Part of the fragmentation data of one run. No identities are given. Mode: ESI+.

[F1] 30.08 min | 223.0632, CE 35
183.069(90)
207.255(80)
208.102(999)
210.064(88)

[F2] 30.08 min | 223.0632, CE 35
184.116(33)
207.147(20)
209.043(999)
211.056(92)

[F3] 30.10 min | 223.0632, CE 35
183.084(20)
207.063(999)
208.087(218)
209.077(96)
210.010(19)

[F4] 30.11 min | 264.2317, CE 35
219.244(999)

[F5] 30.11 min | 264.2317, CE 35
122.160(11)
219.272(188)
220.242(999)
224.201(11)
247.240(47)
249.079(37)

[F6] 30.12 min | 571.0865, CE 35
287.179(21)
363.317(16)
393.123(265)
394.172(46)
419.064(999)
420.137(211)
435.165(48)
436.188(13)
437.148(14)
445.197(17)
461.152(17)
515.225(15)
527.178(11)
529.161(36)
530.307(11)
543.132(27)
553.224(14)

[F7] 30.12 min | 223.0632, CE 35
182.949(79)
207.252(84)
208.067(999)
209.193(12)
210.110(86)

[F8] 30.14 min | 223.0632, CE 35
182.934(20)
207.044(999)
208.084(201)
209.078(108)
210.047(23)

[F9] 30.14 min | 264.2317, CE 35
219.210(999)

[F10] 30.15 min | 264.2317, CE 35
100.079(26)
122.136(14)
219.202(155)
220.230(999)
229.079(10)
247.110(69)
249.033(63)

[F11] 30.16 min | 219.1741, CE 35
121.152(15)
161.136(27)
175.119(20)
185.174(10)
203.152(999)

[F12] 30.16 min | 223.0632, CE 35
183.019(84)
208.084(999)
209.205(16)
210.112(93)

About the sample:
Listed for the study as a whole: Physcomitrium patens, blank sample
Instrument: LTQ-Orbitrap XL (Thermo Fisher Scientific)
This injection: tissue: gametophore; strain: Gransden; treatment: 18O treatment; organism: Physcomitrium patens
Project: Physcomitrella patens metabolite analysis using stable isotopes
